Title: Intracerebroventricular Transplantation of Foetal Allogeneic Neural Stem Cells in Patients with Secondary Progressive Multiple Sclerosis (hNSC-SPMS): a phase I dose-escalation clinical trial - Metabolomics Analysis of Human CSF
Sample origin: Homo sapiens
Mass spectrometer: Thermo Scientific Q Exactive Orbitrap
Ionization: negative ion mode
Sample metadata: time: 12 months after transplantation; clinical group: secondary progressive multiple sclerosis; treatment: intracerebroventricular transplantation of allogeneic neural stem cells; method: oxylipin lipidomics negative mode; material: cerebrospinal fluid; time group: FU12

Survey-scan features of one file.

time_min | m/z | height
4.40 | 193.0351 | 1.4e5
4.40 | 166.8098 | 1.3e5
4.40 | 136.0467 | 7.6e4
4.40 | 487.0218 | 7.3e4
4.40 | 155.0816 | 6.9e4
4.40 | 393.1046 | 6.2e4
4.41 | 103.0386 | 1.4e5
4.41 | 165.8181 | 1.2e5
4.41 | 179.0191 | 1.1e5
4.41 | 165.4949 | 8.6e4
4.41 | 151.9873 | 7.7e4
4.41 | 359.0106 | 4.8e4
4.42 | 224.0314 | 1.9e5
4.42 | 233.0279 | 1.0e5
4.42 | 729.1784 | 8.9e4
4.42 | 455.0721 | 8.7e4
4.42 | 505.0514 | 8.7e4
4.42 | 583.1386 | 7.4e4
4.42 | 378.2764 | 6.9e4
4.42 | 323.2201 | 4.5e4
4.43 | 250.1447 | 1.6e5
4.43 | 349.2360 | 8.9e4
4.43 | 358.0138 | 6.4e4
4.43 | 541.0365 | 3.9e4
4.43 | 199.1334 | 4.2e4
4.43 | 311.7424 | 4.0e4
4.43 | 121.0395 | 3.7e4
4.43 | 167.0814 | 3.1e4
4.43 | 300.0436 | 3.0e4
4.43 | 128.0341 | 3.0e4
4.43 | 729.3648 | 2.8e4
4.44 | 447.1437 | 6.9e4
4.44 | 157.0974 | 3.0e4
4.44 | 313.1646 | 2.8e5
4.44 | 645.0659 | 2.7e5
4.44 | 635.0371 | 1.3e5
4.44 | 523.0617 | 9.7e4
4.44 | 369.1270 | 8.5e4
4.44 | 409.2725 | 3.7e4
4.44 | 731.1779 | 2.9e4
4.45 | 347.1506 | 1.2e5
4.45 | 108.0441 | 2.9e4
4.46 | 361.0810 | 1.7e5
4.46 | 180.9722 | 1.5e5
4.46 | 489.1095 | 8.3e4
4.46 | 160.9727 | 3.0e4
4.46 | 465.0922 | 2.5e5
4.46 | 301.0054 | 1.9e5
4.46 | 306.9612 | 1.4e5
4.46 | 507.1390 | 1.4e5
4.46 | 469.0436 | 9.4e4
4.46 | 483.0593 | 8.0e4
4.46 | 474.0940 | 7.9e4
4.46 | 525.0548 | 7.9e4
4.46 | 266.9629 | 7.1e4
4.46 | 653.0885 | 6.7e4
4.46 | 458.0502 | 5.6e4
4.46 | 730.1792 | 4.2e4
4.46 | 241.2173 | 3.8e4
4.46 | 159.0653 | 3.4e4
4.47 | 453.0371 | 3.2e5
4.47 | 347.0115 | 3.2e5
4.47 | 477.0931 | 2.8e5
4.47 | 208.9751 | 2.5e5
4.47 | 689.1111 | 2.4e5
4.47 | 452.0722 | 2.4e5
4.47 | 226.9863 | 2.4e5
4.47 | 350.9705 | 2.4e5
4.47 | 539.0940 | 2.3e5
4.47 | 503.0688 | 2.2e5
4.47 | 761.1502 | 2.2e5
4.47 | 360.0833 | 1.9e5
4.47 | 274.9716 | 1.9e5
4.47 | 305.9638 | 1.7e5
4.47 | 527.0199 | 1.7e5
4.47 | 417.0705 | 1.5e5
4.47 | 488.1075 | 1.3e5
4.47 | 717.1060 | 1.3e5
4.47 | 363.0423 | 1.2e5
4.47 | 491.0900 | 1.1e5
4.47 | 389.2901 | 9.5e4
4.47 | 667.0473 | 8.8e4
4.47 | 583.4327 | 8.7e4
4.47 | 102.9554 | 8.2e4
4.47 | 183.0109 | 7.7e4
4.47 | 641.1077 | 7.7e4
4.47 | 530.0031 | 6.1e4
4.47 | 443.0124 | 5.8e4
4.47 | 227.9858 | 5.7e4
4.47 | 233.9237 | 5.5e4
4.47 | 565.0186 | 5.3e4
4.47 | 348.0103 | 5.2e4
4.47 | 102.7794 | 4.8e4
4.47 | 485.0549 | 3.9e4
4.47 | 241.1191 | 3.7e4
4.47 | 388.2722 | 2.3e5
4.47 | 465.0552 | 2.1e5
4.47 | 433.0127 | 1.5e5
4.47 | 473.0294 | 1.2e5
4.47 | 302.9852 | 1.0e5
4.47 | 634.0149 | 1.0e5
4.47 | 487.0537 | 8.4e4
4.47 | 244.9971 | 8.2e4
4.47 | 128.9583 | 8.1e4
4.47 | 287.0445 | 8.1e4
4.47 | 173.0808 | 5.9e4
4.47 | 421.0310 | 5.9e4
4.48 | 501.0510 | 1.2e5
4.48 | 171.0265 | 1.1e5
4.48 | 388.8593 | 9.4e4
4.48 | 525.0383 | 7.7e4
4.48 | 507.1038 | 6.4e4
4.48 | 558.9900 | 4.7e4
4.49 | 389.8768 | 2.9e5
4.49 | 529.3057 | 1.1e5
4.49 | 573.3311 | 9.0e4
4.49 | 473.1091 | 4.4e4
4.49 | 432.0333 | 4.1e4
4.49 | 154.9951 | 3.3e4
4.49 | 523.0615 | 1.4e5
4.49 | 431.1237 | 5.1e4
4.49 | 503.0493 | 4.0e4
4.50 | 569.0669 | 6.5e4
4.50 | 313.2383 | 6.2e4
4.50 | 477.1285 | 3.5e4
4.50 | 485.2785 | 1.9e5
4.50 | 451.0230 | 8.8e4
4.50 | 489.2137 | 3.4e4
4.50 | 201.0374 | 2.9e4
4.50 | 127.0366 | 2.2e4
4.51 | 409.2726 | 6.5e4
4.51 | 729.4792 | 3.9e4
4.51 | 371.1247 | 3.8e4
4.51 | 594.1233 | 3.0e4
4.51 | 658.1583 | 3.0e4
4.51 | 157.0496 | 2.9e4
4.51 | 153.1023 | 2.8e4
4.51 | 168.1021 | 2.7e4
4.51 | 237.0439 | 2.5e4
4.51 | 257.2121 | 2.2e4
4.51 | 447.0642 | 2.9e5
4.51 | 409.0217 | 9.7e4
4.51 | 423.0440 | 5.4e4
4.51 | 447.1439 | 5.4e4
4.51 | 313.0430 | 4.9e4
4.51 | 411.0934 | 3.3e4
4.51 | 298.2468 | 2.9e4
4.51 | 127.0865 | 2.5e4
4.51 | 117.0180 | 2.4e4
4.51 | 242.9433 | 2.3e4
4.51 | 151.0867 | 2.1e4
4.52 | 729.1785 | 5.8e4
4.52 | 463.0773 | 4.7e4
4.53 | 150.0662 | 7.0e4
4.53 | 105.0445 | 2.7e4
4.53 | 108.0441 | 2.7e4
4.53 | 619.2891 | 2.7e4
4.53 | 588.3309 | 2.2e4
4.54 | 291.2002 | 7.3e4
4.54 | 345.1322 | 5.3e4
4.54 | 327.0943 | 3.4e4
4.54 | 538.3152 | 2.2e4
4.54 | 571.1115 | 2.1e4
4.54 | 789.4226 | 3.5e4
4.54 | 144.0655 | 2.2e4
4.55 | 341.2697 | 5.5e4
4.55 | 525.0405 | 4.7e4
4.55 | 143.0451 | 4.1e4
4.55 | 216.1237 | 3.0e4
4.55 | 204.9399 | 2.2e4
4.56 | 306.1793 | 3.8e4
4.56 | 612.3309 | 3.1e4
4.56 | 116.9196 | 3.1e4
4.56 | 485.0203 | 3.0e4
4.56 | 385.2599 | 2.4e4
4.56 | 132.9223 | 2.1e4
4.56 | 164.8206 | 3.3e4
4.56 | 564.3311 | 2.2e4
4.57 | 179.0556 | 3.0e4
4.58 | 407.2570 | 1.6e5
4.58 | 405.0349 | 2.8e4
4.58 | 463.0596 | 2.1e4
4.58 | 297.2435 | 1.2e5
4.58 | 409.2728 | 9.0e4
4.58 | 523.0622 | 6.1e4
4.58 | 411.1578 | 3.8e4
4.58 | 373.1632 | 2.2e4
4.60 | 305.1760 | 1.9e5
4.60 | 503.2864 | 2.8e4
4.60 | 123.0551 | 5.4e4
4.60 | 307.0473 | 3.8e4
4.60 | 295.2280 | 3.0e4
4.60 | 227.1649 | 3.0e4
4.61 | 583.4332 | 3.4e4
4.61 | 303.9889 | 3.1e4
4.61 | 233.0281 | 3.0e4
4.61 | 291.0161 | 2.7e4
4.62 | 300.0430 | 1.4e5
4.62 | 588.3310 | 1.1e5
4.62 | 407.1453 | 9.0e4
4.62 | 316.0572 | 8.3e4
4.62 | 162.8925 | 5.5e4
4.62 | 424.0745 | 4.6e4
4.62 | 365.0346 | 4.3e4
4.62 | 583.1388 | 4.2e4
4.62 | 160.8917 | 4.0e4
4.62 | 159.8929 | 4.0e4
4.62 | 128.0341 | 2.9e4
4.62 | 161.8931 | 2.4e4
4.62 | 227.0217 | 2.3e4
4.62 | 270.2155 | 2.2e4
4.62 | 373.0632 | 2.1e4
4.62 | 243.1964 | 9.9e4
4.62 | 433.0120 | 8.5e4
4.62 | 425.0713 | 8.2e4
4.62 | 511.2338 | 7.4e4
4.62 | 317.0544 | 6.2e4
4.62 | 463.2340 | 6.0e4
4.62 | 524.2783 | 5.7e4
4.62 | 479.0175 | 5.4e4
4.62 | 301.0406 | 5.0e4
4.62 | 156.8939 | 3.9e4
4.62 | 223.3753 | 3.8e4
4.62 | 296.5104 | 3.2e4
4.62 | 479.3015 | 3.1e4
4.62 | 249.9780 | 3.1e4
4.62 | 199.1697 | 3.1e4
4.62 | 171.0191 | 2.7e4
4.63 | 222.6791 | 2.9e4
4.63 | 159.0085 | 2.5e4
4.63 | 379.2686 | 2.5e4
4.63 | 256.2362 | 2.1e4
4.63 | 645.0661 | 2.9e5
4.63 | 418.9585 | 1.6e5
4.63 | 759.0437 | 8.1e4
4.63 | 271.2281 | 8.0e4
4.63 | 576.9973 | 5.0e4
4.63 | 391.1773 | 3.3e4
4.63 | 683.0927 | 3.1e4
4.63 | 713.0530 | 3.0e4
4.64 | 335.1900 | 2.3e5
4.64 | 667.0484 | 1.4e5
4.64 | 689.0927 | 7.8e4
4.64 | 205.1592 | 6.8e4
4.64 | 581.0500 | 3.5e4
4.64 | 181.0974 | 2.8e4
4.64 | 582.0493 | 2.2e4
4.64 | 735.0359 | 2.2e4
4.65 | 662.0564 | 3.8e4
4.65 | 403.1768 | 2.2e4
4.65 | 227.2013 | 2.2e4
4.65 | 283.2644 | 5.3e4
4.66 | 564.3309 | 1.3e5
4.66 | 282.9951 | 1.2e5
4.66 | 449.0978 | 4.0e4
4.66 | 289.9370 | 3.4e4
4.66 | 283.9943 | 2.5e4
4.66 | 447.0819 | 2.4e4
4.66 | 164.8947 | 2.4e4
4.67 | 583.1195 | 3.3e5
4.67 | 241.0388 | 2.3e5
4.67 | 573.0907 | 1.5e5
4.67 | 403.0922 | 7.1e4
4.67 | 379.1892 | 4.8e4
4.67 | 242.0378 | 3.1e4
4.67 | 162.0188 | 2.6e4
4.67 | 537.1142 | 5.9e4
4.67 | 317.0370 | 5.0e4
4.67 | 627.1463 | 3.9e4
4.67 | 399.2751 | 3.4e4
4.67 | 325.7958 | 2.8e4
4.67 | 436.2552 | 2.4e4
4.68 | 506.0518 | 3.5e4
4.68 | 385.1397 | 2.7e4
4.69 | 383.1430 | 8.2e4
4.69 | 527.0207 | 5.5e4
4.69 | 183.0111 | 3.8e4
4.69 | 425.1098 | 2.7e4
4.69 | 507.0496 | 2.6e4
4.69 | 500.2786 | 2.3e4
4.69 | 495.0490 | 2.8e5
4.69 | 299.2592 | 1.8e5
4.69 | 449.0435 | 8.3e4
4.69 | 485.0201 | 5.7e4
4.70 | 461.1589 | 5.2e4
4.70 | 437.1982 | 2.6e4
4.71 | 361.1668 | 1.7e5
4.71 | 259.1191 | 5.8e4
4.71 | 351.1381 | 3.8e4
4.71 | 429.1540 | 2.4e4
4.71 | 393.1048 | 2.2e4
4.71 | 367.2160 | 3.1e5
4.71 | 493.0697 | 1.5e5
4.71 | 389.0415 | 4.1e4
4.71 | 653.3017 | 4.1e4
4.71 | 435.2034 | 2.4e4
4.71 | 345.2285 | 2.2e4
4.72 | 483.0410 | 3.4e4
4.72 | 327.2541 | 3.2e4
4.72 | 485.0383 | 2.1e4
4.73 | 450.0620 | 3.3e4
4.74 | 499.0722 | 5.4e4
4.74 | 509.1004 | 3.4e4
4.74 | 499.2946 | 3.1e4
4.75 | 411.2423 | 1.3e5
4.75 | 455.2684 | 4.8e4
4.75 | 333.1380 | 3.7e4
4.76 | 523.0622 | 2.9e5
4.76 | 379.1435 | 2.4e4
4.76 | 559.0388 | 2.4e4
4.76 | 451.0231 | 2.3e4
4.77 | 271.2280 | 1.0e5
4.77 | 295.0318 | 2.4e4
4.77 | 659.1182 | 1.7e5
4.77 | 525.0412 | 9.6e4
4.77 | 434.9909 | 2.8e4
4.77 | 571.0468 | 2.5e4
4.79 | 567.4380 | 3.3e5
4.79 | 339.2906 | 8.2e4
4.79 | 649.0893 | 5.8e4
4.79 | 417.0709 | 4.7e4
4.79 | 744.1404 | 3.4e4
4.79 | 595.1010 | 2.8e4
4.79 | 583.0291 | 2.7e4
4.79 | 163.0867 | 2.2e4
4.79 | 303.1816 | 2.2e4
4.79 | 313.0424 | 2.7e5
4.79 | 407.0858 | 2.3e5
4.79 | 493.1241 | 2.0e5
4.79 | 685.1159 | 1.3e5
4.79 | 477.0752 | 6.9e4
4.79 | 443.0627 | 6.4e4
4.79 | 471.0804 | 6.2e4
4.79 | 314.0418 | 5.6e4
4.79 | 359.0476 | 5.3e4
4.79 | 315.0391 | 4.4e4
4.79 | 395.2433 | 2.6e4
4.79 | 158.8922 | 2.6e4
4.79 | 341.1960 | 2.3e4
4.80 | 387.0612 | 9.4e4
4.80 | 137.0709 | 5.5e4
4.81 | 613.0763 | 2.1e5
4.81 | 527.0203 | 1.6e5
4.81 | 118.9611 | 1.8e5
4.81 | 552.1488 | 1.7e5
4.81 | 207.0870 | 1.4e5
4.81 | 139.0058 | 9.5e4
4.82 | 239.4494 | 3.0e5
4.82 | 431.0326 | 1.9e5
4.82 | 137.0263 | 1.6e5
4.82 | 224.6718 | 1.6e5
4.82 | 282.9946 | 1.6e5
4.82 | 165.2635 | 1.5e5
4.82 | 307.0349 | 1.3e5
4.82 | 540.3306 | 1.3e5
4.82 | 103.0386 | 1.3e5
4.82 | 140.0706 | 1.2e5
4.82 | 150.9877 | 3.3e5
4.82 | 169.0336 | 2.4e5
4.82 | 159.9746 | 1.8e5
4.82 | 222.3176 | 1.4e5
4.82 | 433.0118 | 1.3e5
4.82 | 132.9763 | 1.1e5
4.82 | 358.9929 | 1.1e5
4.82 | 129.0545 | 1.0e5
4.82 | 565.1631 | 8.3e4
4.83 | 221.0485 | 2.5e5
4.83 | 223.6770 | 2.4e5
4.83 | 226.0068 | 2.2e5
4.83 | 239.6706 | 1.9e5
4.83 | 243.0353 | 1.8e5
4.83 | 227.0038 | 1.7e5
4.83 | 422.1904 | 1.4e5
4.83 | 284.0850 | 1.2e5
4.83 | 240.6649 | 1.0e5
4.83 | 271.0128 | 2.0e5
4.83 | 242.0386 | 1.6e5
4.83 | 147.0291 | 1.1e5
4.83 | 158.9775 | 9.5e4
4.83 | 378.2763 | 8.1e4
4.84 | 347.0113 | 1.7e5
4.84 | 526.0910 | 9.2e4
4.84 | 447.3332 | 7.5e4
4.84 | 120.0554 | 6.4e4
4.85 | 443.3493 | 2.4e5
4.85 | 523.0615 | 6.5e4
4.86 | 135.0471 | 2.3e5
4.86 | 505.0516 | 9.1e4
4.86 | 614.0764 | 7.9e4
4.86 | 118.9255 | 2.8e4
4.87 | 315.0580 | 2.6e5
4.87 | 423.0740 | 1.9e5
4.87 | 300.0435 | 1.1e5
4.87 | 257.1755 | 8.2e4
4.87 | 593.4536 | 8.1e4
4.87 | 659.0278 | 8.1e4
4.87 | 269.0341 | 7.8e4
4.87 | 660.0271 | 7.8e4
4.87 | 437.0795 | 7.3e4
4.87 | 615.0743 | 7.2e4
